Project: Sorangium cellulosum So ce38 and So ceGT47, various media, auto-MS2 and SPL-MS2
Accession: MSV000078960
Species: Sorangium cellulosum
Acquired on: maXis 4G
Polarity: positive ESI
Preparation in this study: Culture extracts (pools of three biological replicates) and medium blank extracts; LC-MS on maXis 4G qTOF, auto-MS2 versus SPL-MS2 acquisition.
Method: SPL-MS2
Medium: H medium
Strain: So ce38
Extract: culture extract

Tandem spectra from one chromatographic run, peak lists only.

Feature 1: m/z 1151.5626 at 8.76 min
(171.137 32) (189.148 19) (239.090 11) (245.101 14) (253.107 29)
(257.101 13) (271.117 66) (272.121 15) (281.174 10) (287.112 20)
(289.128 40) (307.138 42) (321.154 100) (322.159 18) (335.206 15)
(337.148 63) (338.149 9) (349.221 36) (350.222 18) (431.191 17)
(447.184 9) (497.216 9)

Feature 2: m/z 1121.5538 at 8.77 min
(171.138 23) (189.148 13) (239.092 24) (253.107 44) (257.102 23)
(271.117 100) (272.121 14) (275.115 10) (281.173 10) (289.128 26)
(293.124 18) (307.138 59) (308.142 11) (321.153 41) (322.159 10)
(335.206 14) (349.220 30) (381.152 14) (417.174 15) (431.190 12)
(453.197 25) (467.211 14)

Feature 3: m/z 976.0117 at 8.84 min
(171.137 34) (172.143 10) (189.149 11) (217.108 12) (239.092 21)
(245.098 9) (253.106 44) (257.102 12) (271.118 82) (272.121 18)
(289.127 29) (290.131 9) (303.143 13) (307.139 44) (308.140 11)
(321.154 100) (322.157 24) (323.158 11) (349.220 66) (431.189 14)
(449.200 15) (467.210 23)

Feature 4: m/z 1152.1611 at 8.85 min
(171.139 12) (189.150 24) (213.076 10) (239.091 14) (253.106 28)
(257.103 13) (271.117 69) (272.121 17) (281.173 10) (287.111 13)
(289.128 23) (303.144 24) (307.139 45) (321.154 100) (322.158 10)
(337.148 77) (338.155 10) (349.219 34) (417.172 14) (431.193 15)
(447.184 11) (467.212 11)

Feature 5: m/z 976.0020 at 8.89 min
(161.080 6) (171.138 38) (172.141 6) (189.148 21) (209.081 6)
(239.092 8) (245.102 13) (253.107 33) (257.102 11) (271.117 76)
(272.120 16) (281.175 11) (289.128 21) (303.143 6) (307.138 29)
(308.142 6) (321.154 100) (322.157 17) (349.222 25) (350.224 5)
(431.188 11) (467.209 8)

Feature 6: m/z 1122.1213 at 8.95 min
(171.138 32) (189.149 27) (239.093 27) (245.101 15) (253.108 42)
(257.102 27) (271.117 100) (272.121 15) (289.128 32) (307.138 91)
(308.138 19) (321.154 100) (322.158 10) (335.207 12) (349.223 62)
(350.224 11) (399.163 16) (417.173 16) (431.192 14) (453.196 16)
(467.210 19) (468.218 10)

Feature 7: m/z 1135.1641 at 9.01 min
(161.083 7) (169.123 6) (171.137 16) (187.131 10) (189.148 10)
(239.092 11) (253.106 26) (271.117 36) (289.126 21) (307.137 17)
(321.153 100) (322.156 13) (347.205 12) (349.220 20) (350.226 6)
(431.190 9) (463.216 7) (467.211 11) (481.228 6) (815.419 6)
(975.502 7) (1133.559 11)

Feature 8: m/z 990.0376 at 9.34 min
(161.081 13) (171.138 43) (172.142 7) (189.150 26) (215.088 4)
(217.108 6) (253.109 6) (259.121 5) (271.118 38) (272.122 5)
(281.173 9) (282.177 5) (285.134 6) (286.138 5) (289.130 12)
(303.144 10) (321.155 100) (322.157 17) (349.221 36) (350.225 6)
(413.182 4) (431.193 6)

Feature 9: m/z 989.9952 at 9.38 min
(161.082 7) (171.139 25) (189.148 16) (190.150 6) (217.108 6)
(253.106 4) (271.117 25) (272.119 6) (281.174 8) (282.178 4)
(285.133 4) (289.125 7) (303.144 7) (321.154 100) (322.159 19)
(323.157 4) (349.221 25) (350.225 6) (431.190 4) (481.229 4)
(509.296 4) (573.251 3)

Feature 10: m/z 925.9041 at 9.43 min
(177.165 6) (203.178 8) (229.193 7) (237.074 8) (257.229 11)
(287.073 6) (297.253 5) (305.085 6) (309.114 8) (311.266 6)
(321.079 6) (339.089 7) (366.322 6) (405.351 54) (406.354 20)
(423.360 100) (424.364 40) (441.369 19) (581.380 9) (599.395 19)
(600.390 7) (617.402 7)

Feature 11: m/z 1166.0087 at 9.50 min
(161.081 7) (171.138 33) (189.149 20) (190.152 7) (269.103 5)
(271.117 21) (272.121 5) (281.175 8) (289.126 7) (290.130 4)
(301.127 8) (303.143 5) (321.154 100) (322.157 14) (331.211 5)
(337.149 43) (338.151 12) (349.221 40) (350.225 6) (461.202 5)
(481.227 4) (497.222 6)

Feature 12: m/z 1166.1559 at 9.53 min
(161.081 6) (171.138 38) (189.149 25) (269.104 7) (271.117 25)
(281.175 11) (282.179 4) (285.133 6) (289.128 5) (301.129 5)
(303.144 6) (321.154 100) (322.156 21) (323.158 5) (337.148 55)
(338.152 14) (349.221 36) (350.226 7) (429.171 6) (461.200 5)
(481.226 5) (497.219 6)

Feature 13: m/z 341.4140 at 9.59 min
(156.081 6) (158.060 7) (170.096 4) (172.077 4) (196.112 7)
(198.092 6) (200.071 16) (202.086 6) (208.112 5) (214.086 3)
(217.097 10) (240.102 4) (241.109 4) (264.174 5) (266.191 4)
(268.205 12) (278.187 4) (282.185 12) (295.216 3) (306.184 4)
(324.196 100) (325.198 26)

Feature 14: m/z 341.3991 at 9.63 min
(156.082 6) (158.061 9) (159.066 4) (172.074 5) (196.112 9)
(200.071 15) (202.086 5) (208.112 5) (209.116 4) (210.127 4)
(217.098 12) (240.102 5) (254.122 4) (264.173 5) (265.181 4)
(268.134 6) (268.205 20) (282.183 5) (295.214 4) (306.185 7)
(324.195 100) (325.199 23)

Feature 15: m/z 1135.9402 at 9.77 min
(161.081 10) (171.138 18) (189.149 19) (245.103 9) (253.107 17)
(257.102 7) (271.117 67) (272.119 11) (281.176 8) (289.128 22)
(303.144 10) (307.138 30) (321.154 100) (322.158 10) (349.220 25)
(413.182 7) (431.193 9) (467.209 11) (476.761 7) (481.227 7)
(598.046 7) (602.264 7)

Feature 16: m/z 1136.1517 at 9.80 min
(161.081 10) (171.137 16) (189.149 12) (239.091 6) (245.101 6)
(253.107 17) (257.103 7) (271.117 43) (272.121 6) (289.129 16)
(303.142 6) (307.137 25) (321.154 100) (322.155 8) (335.205 10)
(349.220 28) (350.222 7) (381.152 8) (431.189 9) (432.194 6)
(467.211 6) (767.456 9)

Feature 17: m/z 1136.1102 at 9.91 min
(171.138 33) (189.149 23) (253.108 41) (257.100 8) (271.117 100)
(272.121 11) (281.176 8) (289.128 11) (299.112 12) (303.145 9)
(307.138 54) (308.141 9) (321.154 81) (322.159 9) (349.223 38)
(399.170 11) (417.173 12) (431.191 20) (450.211 8) (467.212 23)
(468.212 8) (975.501 11)

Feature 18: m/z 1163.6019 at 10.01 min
(161.081 8) (171.139 10) (199.169 61) (200.172 14) (217.180 33)
(218.183 9) (239.093 11) (253.107 18) (257.103 14) (271.117 42)
(272.119 9) (289.128 26) (303.144 9) (307.139 24) (308.143 7)
(321.154 100) (322.156 25) (337.149 9) (349.219 6) (377.254 16)
(431.190 8) (467.213 7)

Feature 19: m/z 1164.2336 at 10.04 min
(199.169 54) (200.173 11) (217.180 45) (218.184 9) (239.091 9)
(245.101 9) (253.107 21) (257.101 8) (271.118 45) (272.122 8)
(289.127 15) (307.138 23) (309.204 11) (321.154 100) (322.157 22)
(363.238 6) (377.253 24) (378.256 8) (413.178 6) (431.190 9)
(467.211 7) (481.228 7)

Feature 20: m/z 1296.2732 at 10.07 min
(199.169 21) (217.180 18) (245.102 6) (253.107 16) (257.102 9)
(271.117 47) (272.121 7) (289.128 13) (293.121 7) (307.138 22)
(308.142 7) (321.154 100) (322.158 20) (349.222 6) (363.237 6)
(377.253 18) (431.189 10) (439.179 19) (440.183 6) (453.195 6)
(467.210 14) (599.252 7)

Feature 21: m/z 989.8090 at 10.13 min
(171.138 36) (189.149 17) (217.108 9) (239.092 7) (253.107 7)
(271.118 32) (281.174 13) (282.180 6) (287.184 6) (289.127 9)
(303.143 12) (321.153 100) (322.158 23) (349.220 32) (350.225 12)
(413.188 7) (471.755 7) (481.224 7) (569.045 8) (829.431 7)
(941.506 7) (942.502 7)

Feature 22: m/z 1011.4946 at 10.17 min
(271.116 6) (321.153 15) (402.129 14) (531.280 6) (663.283 6)
(823.355 5) (867.401 5) (885.349 6) (1011.496 100)

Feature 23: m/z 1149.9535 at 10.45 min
(161.081 4) (171.138 21) (172.142 3) (189.149 15) (253.107 3)
(271.117 21) (272.122 5) (281.175 7) (289.129 7) (303.144 5)
(321.154 100) (322.158 17) (323.161 6) (331.209 3) (349.221 37)
(350.227 8) (413.179 6) (481.230 7) (509.294 3) (526.100 3)
(829.448 4) (989.516 4)

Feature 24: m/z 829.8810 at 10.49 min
(153.128 5) (161.081 16) (171.138 45) (172.141 8) (189.149 14)
(253.106 5) (271.117 33) (272.121 10) (281.174 13) (285.132 5)
(289.127 4) (303.145 8) (321.154 100) (322.157 8) (323.156 5)
(331.209 10) (349.221 35) (350.223 7) (431.192 6) (441.251 4)
(463.222 5) (509.295 5)

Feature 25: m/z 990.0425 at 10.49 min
(161.081 13) (171.138 44) (172.141 11) (189.149 11) (190.153 6)
(217.107 4) (227.091 4) (253.106 8) (271.118 28) (272.121 6)
(281.174 12) (285.132 8) (289.129 5) (303.145 6) (320.126 4)
(321.154 100) (322.158 15) (323.162 6) (349.223 20) (350.223 7)
(413.176 4) (591.266 4)

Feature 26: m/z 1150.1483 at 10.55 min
(171.137 30) (189.148 15) (190.150 6) (253.109 7) (271.117 25)
(272.121 6) (281.175 9) (285.134 6) (289.129 9) (303.141 6)
(321.154 100) (322.156 22) (331.207 5) (349.221 36) (350.222 10)
(413.179 8) (449.207 5) (481.226 7) (605.378 7) (638.404 6)
(829.442 8) (1003.531 5)

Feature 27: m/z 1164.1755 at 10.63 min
(199.169 59) (200.173 12) (217.180 43) (218.184 8) (245.102 8)
(253.107 15) (257.103 7) (271.118 51) (272.122 6) (289.127 21)
(303.142 9) (307.138 33) (309.207 8) (321.153 100) (322.158 16)
(363.236 6) (377.252 25) (378.256 6) (399.164 8) (431.188 11)
(467.209 9) (468.212 7)

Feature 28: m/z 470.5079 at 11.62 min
(284.158 10) (299.257 7) (341.209 41) (342.212 11) (357.170 8)
(366.242 14) (448.303 100) (449.308 24) (468.267 7)

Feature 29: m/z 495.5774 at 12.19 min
(183.118 84) (193.101 59) (195.117 92) (197.133 76) (207.117 89)
(209.132 68) (219.115 47) (221.132 77) (223.148 62) (233.133 94)
(235.147 97) (237.163 82) (245.131 75) (247.149 71) (249.163 100)
(259.148 75) (261.164 44) (273.162 56) (275.181 49) (285.162 43)
(301.195 84) (327.209 54)

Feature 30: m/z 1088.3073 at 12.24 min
(207.117 12) (209.133 15) (223.147 9) (225.165 10) (235.148 11)
(237.164 11) (247.148 13) (249.163 10) (295.169 15) (303.208 9)
(307.171 15) (309.184 16) (343.170 9) (414.253 12) (415.260 10)
(493.308 15) (495.323 100) (496.328 40) (497.331 14) (989.644 33)
(990.647 28) (991.652 24)

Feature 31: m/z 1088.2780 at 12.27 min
(171.117 13) (183.117 12) (197.134 13) (207.119 14) (209.134 17)
(211.148 20) (225.163 13) (235.148 13) (247.148 20) (249.166 16)
(295.169 14) (297.183 14) (309.183 16) (317.223 14) (381.257 12)
(414.254 20) (493.307 13) (495.326 100) (496.329 58) (989.645 57)
(990.647 39) (991.651 20)

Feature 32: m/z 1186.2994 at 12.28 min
(169.101 11) (193.101 8) (199.150 11) (207.117 7) (221.133 8)
(225.163 8) (233.131 9) (235.148 12) (247.147 15) (249.164 9)
(295.168 15) (297.183 8) (309.185 12) (349.219 9) (361.215 10)
(381.256 7) (495.324 100) (496.326 39) (497.332 13) (989.643 16)
(990.649 13) (991.648 8)

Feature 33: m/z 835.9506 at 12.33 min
(147.117 3) (156.103 4) (175.147 2) (249.184 4) (263.200 2)
(289.216 100) (290.220 13) (291.219 3) (336.218 2) (418.294 21)
(419.299 8) (495.326 2)

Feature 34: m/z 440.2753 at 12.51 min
(284.161 12) (311.197 18) (312.200 8) (325.214 7) (418.294 8)
(440.275 100)

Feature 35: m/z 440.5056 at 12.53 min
(311.199 100) (312.201 21) (418.294 60) (419.299 28)

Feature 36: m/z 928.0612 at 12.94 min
(156.103 19) (195.137 13) (209.153 8) (213.149 12) (252.194 11)
(263.199 12) (267.207 13) (277.216 23) (285.222 8) (303.230 48)
(304.233 20) (306.240 14) (317.247 58) (318.252 15) (335.257 100)
(336.261 18) (432.310 25) (446.326 24) (464.335 70) (465.341 26)
(486.319 12) (529.324 8)

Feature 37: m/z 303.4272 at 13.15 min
(173.132 57) (175.150 100) (243.115 65)

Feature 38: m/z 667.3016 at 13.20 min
(227.181 5) (229.193 5) (300.673 5) (303.232 100) (304.236 29)
(305.238 5) (341.177 23) (386.745 11) (387.248 5) (432.306 5)
(451.283 37) (451.784 23) (452.288 5) (453.779 5) (470.256 42)
(471.257 13) (472.259 6) (599.336 33) (600.337 10) (601.334 8)
(602.344 5) (626.370 5)

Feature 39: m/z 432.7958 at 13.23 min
(147.118 5) (156.102 6) (173.133 2) (175.149 13) (176.152 2)
(189.164 3) (229.195 2) (247.168 2) (285.221 3) (303.232 100)
(304.235 21)

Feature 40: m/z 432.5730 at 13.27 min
(147.118 6) (156.102 3) (173.133 4) (175.148 11) (176.151 3)
(177.129 2) (181.124 2) (187.149 4) (195.138 2) (227.179 2)
(229.195 3) (233.152 2) (257.225 3) (261.186 2) (267.209 2)
(285.221 2) (303.231 100) (304.234 20) (305.237 2)

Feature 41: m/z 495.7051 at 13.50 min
(183.117 56) (193.101 79) (195.117 63) (197.133 95) (209.133 100)
(221.132 55) (223.148 69) (225.163 87) (233.132 100) (235.149 72)
(236.153 50) (237.163 54) (245.133 61) (247.147 66) (249.164 76)
(261.162 50) (263.178 52) (269.151 52) (273.162 64) (287.179 66)
(342.229 57) (381.259 53)

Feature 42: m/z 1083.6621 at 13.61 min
(491.325 3) (495.322 5) (496.327 4) (497.322 3) (535.321 3)
(551.314 4) (553.327 100) (554.331 46) (555.334 10)

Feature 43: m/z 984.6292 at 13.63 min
(303.231 7) (304.235 5) (432.309 11) (433.314 5) (454.223 2)
(454.292 100) (454.341 2) (455.295 28) (456.300 5) (457.299 2)
(495.324 7) (496.323 3) (513.334 2) (553.328 6) (739.014 2)

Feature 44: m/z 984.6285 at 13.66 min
(303.231 16) (304.235 6) (432.309 22) (433.313 9) (434.312 4)
(451.523 4) (454.292 100) (455.294 36) (456.295 9) (495.321 8)
(513.333 3) (514.339 4) (553.325 6) (554.333 3) (881.641 3)
(885.589 6) (886.601 4) (903.110 4)

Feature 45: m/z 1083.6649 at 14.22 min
(495.325 7) (496.327 5) (548.373 3) (553.327 100) (554.331 38)
(555.336 10) (727.539 2) (1083.660 2)

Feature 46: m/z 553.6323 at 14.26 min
(491.328 41) (535.318 100) (536.322 34)

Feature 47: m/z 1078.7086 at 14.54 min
(211.144 4) (223.148 3) (249.166 4) (269.154 5) (285.184 6)
(295.168 4) (377.246 7) (392.230 3) (439.262 4) (491.327 12)
(492.329 3) (495.323 16) (496.326 7) (509.338 6) (513.337 3)
(514.336 5) (535.317 8) (536.327 4) (553.327 100) (553.402 3)
(554.330 20) (555.332 3)

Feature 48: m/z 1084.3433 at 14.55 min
(491.328 11) (492.327 5) (495.327 3) (509.335 4) (510.342 2)
(535.316 5) (536.318 2) (553.328 100) (554.330 36) (555.333 7)
(1078.709 2)

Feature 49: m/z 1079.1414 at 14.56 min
(183.115 2) (225.164 2) (269.152 3) (295.167 2) (439.259 2)
(491.328 15) (492.333 5) (495.324 9) (496.328 4) (509.339 4)
(513.332 2) (514.335 2) (535.315 8) (553.327 100) (554.332 28)
(555.333 5)

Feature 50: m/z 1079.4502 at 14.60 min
(225.163 2) (269.151 3) (295.168 2) (491.327 13) (492.329 5)
(495.324 10) (496.328 5) (509.337 3) (513.335 2) (535.315 8)
(536.321 2) (553.328 100) (554.332 25) (555.334 3)

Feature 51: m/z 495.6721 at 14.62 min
(181.102 35) (183.117 50) (193.102 44) (195.117 54) (197.135 38)
(207.115 59) (209.133 39) (211.148 46) (221.133 48) (223.148 56)
(225.164 49) (233.132 63) (235.147 89) (245.132 51) (247.148 100)
(248.154 38) (249.163 57) (261.162 35) (263.179 37) (273.162 47)
(301.194 35) (382.262 38)

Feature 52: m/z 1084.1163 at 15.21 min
(402.249 3) (491.328 12) (492.329 7) (495.326 5) (496.323 2)
(497.341 3) (509.336 6) (535.317 7) (536.322 5) (537.324 2)
(541.450 2) (551.310 10) (552.316 3) (553.327 100) (554.331 49)
(555.333 13) (556.343 3) (700.529 4) (871.315 2) (1078.714 2)

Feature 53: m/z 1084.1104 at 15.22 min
(439.263 2) (491.329 9) (492.331 7) (495.323 3) (496.325 3)
(509.336 5) (510.340 3) (533.491 2) (535.315 10) (536.321 4)
(551.310 6) (553.328 100) (554.330 44) (555.335 13) (556.335 4)
(636.533 2) (662.515 2) (805.229 2) (1079.718 2)

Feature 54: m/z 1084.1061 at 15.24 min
(473.316 2) (491.327 9) (492.331 4) (496.324 2) (497.340 2)
(509.339 4) (510.341 2) (535.316 8) (536.317 5) (551.312 4)
(552.313 2) (553.328 100) (554.331 41) (555.336 10) (556.338 2)
(662.513 3) (674.514 2)

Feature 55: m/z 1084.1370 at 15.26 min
(380.225 2) (439.260 2) (491.328 10) (492.327 3) (495.322 3)
(509.337 4) (510.345 4) (535.317 9) (536.322 2) (551.310 7)
(552.314 2) (553.216 2) (553.328 100) (554.332 40) (555.337 8)
(662.509 3) (688.523 2) (700.523 2)

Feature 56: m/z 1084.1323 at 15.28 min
(250.124 3) (491.326 10) (492.332 8) (495.326 3) (496.328 3)
(506.003 3) (509.340 5) (510.338 3) (513.332 5) (535.316 12)
(536.319 3) (551.310 11) (552.319 4) (553.327 100) (554.331 43)
(555.332 10) (662.509 3) (688.531 5) (700.525 3) (715.541 3)
(741.455 3) (805.477 3)

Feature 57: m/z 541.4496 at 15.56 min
(337.261 3) (541.451 100)

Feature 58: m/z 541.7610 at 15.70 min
(200.130 15) (201.136 7) (337.264 100) (338.265 37) (349.262 15)
(350.265 8) (495.320 8)

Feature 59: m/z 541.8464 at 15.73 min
(185.108 4) (200.132 16) (205.195 5) (283.279 5) (337.264 100)
(338.265 35) (349.265 4)

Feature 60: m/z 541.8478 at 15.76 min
(199.123 3) (200.131 13) (205.195 3) (337.264 100) (338.267 26)
(339.270 3)

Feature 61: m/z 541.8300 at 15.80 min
(200.130 10) (201.135 2) (205.197 3) (337.263 100) (338.267 28)
(339.274 3)

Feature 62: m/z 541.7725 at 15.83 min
(200.132 12) (313.274 3) (337.263 100) (338.267 24)

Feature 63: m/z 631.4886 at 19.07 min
(394.745 7) (416.392 6) (441.296 8) (593.492 6) (622.517 17)
(623.516 11) (629.522 5) (631.490 100)
